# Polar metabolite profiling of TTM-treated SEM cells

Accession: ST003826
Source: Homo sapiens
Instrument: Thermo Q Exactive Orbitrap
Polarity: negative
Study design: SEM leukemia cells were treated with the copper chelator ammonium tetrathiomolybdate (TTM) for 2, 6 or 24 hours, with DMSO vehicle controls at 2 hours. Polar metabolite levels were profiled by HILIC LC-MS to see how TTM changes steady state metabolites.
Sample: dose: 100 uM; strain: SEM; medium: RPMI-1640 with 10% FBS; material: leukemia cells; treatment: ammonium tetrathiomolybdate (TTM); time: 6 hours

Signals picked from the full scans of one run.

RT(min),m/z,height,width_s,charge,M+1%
6.65,176.056,4.7e5,21,-,-
6.65,378.072,4.1e5,12,-,-
6.65,239.019,3.6e5,20,-,-
6.65,264.072,3.2e5,10,-,-
6.65,285.024,3.2e5,13,-,-
6.65,164.035,2.8e5,9,-,-
6.67,124.988,2.2e6,10,-,-
6.67,139.999,2.0e6,10,-,-
6.67,329.051,2.0e6,15,-,-
6.67,150.002,1.2e6,15,-,-
6.67,115.076,1.1e6,68,-,-
6.67,409.079,1.0e6,12,-,-
6.67,187.042,9.2e5,7,-,-
6.67,316.067,6.9e5,12,-,-
6.67,345.046,6.1e5,13,-,-
6.67,102.019,5.6e5,12,-,-
6.67,95.014,5.5e5,15,-,-
6.67,122.024,5.2e5,47,-,-
6.67,185.045,4.9e5,21,-,-
6.67,261.024,4.8e5,25,-,-
6.67,495.079,4.5e5,15,-,-
6.67,233.066,4.5e5,20,-,-
6.67,125.035,4.5e5,16,-,-
6.67,218.066,4.4e5,22,-,-
6.67,118.004,4.3e5,45,-,-
6.67,151.040,4.1e5,7,-,-
6.67,137.035,4.1e5,17,-,-
6.67,126.019,3.6e5,17,-,-
6.67,435.077,3.5e5,9,-,-
6.67,122.033,3.5e5,7,-,-
6.67,143.071,3.4e5,44,-,-
6.67,238.035,3.1e5,22,-,-
6.67,229.082,3.0e5,10,-,-
6.67,268.046,2.4e5,14,-,-
6.69,187.024,3.4e6,14,-,-
6.69,162.040,3.1e6,17,-,-
6.69,203.019,2.1e6,16,-,-
6.69,277.056,1.8e6,40,-,-
6.69,289.037,1.1e6,10,-,-
6.69,168.030,1.0e6,16,-,-
6.69,387.820,8.0e5,17,-,-
6.69,220.046,6.6e5,12,-,-
6.69,379.978,6.4e5,46,-,-
6.69,183.041,5.4e5,18,-,-
6.69,140.035,5.3e5,45,-,-
6.69,357.046,4.7e5,15,-,-
6.69,167.035,4.2e5,31,-,-
6.69,211.024,4.2e5,43,-,-
6.69,445.098,3.2e5,8,-,-
6.69,146.024,3.2e5,29,-,-
6.69,74.025,3.1e5,20,-,-
6.69,598.991,2.8e5,7,-,-
6.69,312.072,2.7e5,18,-,-
6.71,156.030,1.0e6,14,-,-
6.71,204.051,1.0e6,15,-,-
6.71,139.003,7.0e5,12,-,-
6.71,183.029,6.1e5,22,-,-
6.71,393.084,4.4e5,36,-,-
6.71,421.098,3.9e5,7,-,-
6.71,332.062,3.8e5,39,-,-
6.71,323.040,3.6e5,12,-,-
6.71,283.045,3.2e5,46,-,-
6.71,169.025,3.1e5,7,-,-
6.73,203.036,3.7e6,8,-,-
6.73,155.046,2.8e6,17,-,-
6.73,289.056,2.7e6,37,-,-
6.73,172.029,1.1e6,8,-,-
6.73,202.040,9.0e5,6,-,-
6.73,391.088,7.5e5,13,-,-
6.73,405.067,6.9e5,18,-,-
6.73,170.046,4.1e5,46,-,-
6.73,301.037,3.8e5,13,-,-
6.73,432.046,3.7e5,10,-,-
6.73,527.005,3.3e5,12,-,-
6.73,246.042,3.0e5,7,-,-
6.73,381.970,2.5e5,8,-,-
6.75,249.061,1.5e6,18,-,-
6.75,198.040,1.3e6,18,-,-
6.75,246.030,9.3e5,21,-,-
6.75,191.056,7.5e5,37,-,-
6.75,112.985,4.0e5,50,-,-
6.75,481.099,3.8e5,30,-,-
6.75,111.045,3.5e5,20,-,-
6.77,463.053,1.8e6,12,1,26
6.77,433.043,1.3e6,14,-,-
6.77,437.074,8.5e5,31,-,-
6.77,376.057,8.0e5,15,-,-
6.79,377.053,3.1e6,13,1,11
6.79,363.037,2.3e6,20,-,-
6.79,333.027,2.1e6,18,-,-
6.79,196.978,1.7e6,3,-,-
6.79,244.014,1.4e6,9,-,-
6.79,126.905,8.3e5,17,-,-
6.79,171.139,8.2e5,77,-,-
6.79,505.063,6.9e5,18,-,-
6.79,362.041,5.6e5,15,-,-
6.79,431.063,5.3e5,17,-,-
6.79,172.991,4.7e5,9,-,-
6.79,304.067,4.6e5,44,-,-
6.79,361.041,4.6e5,8,-,-
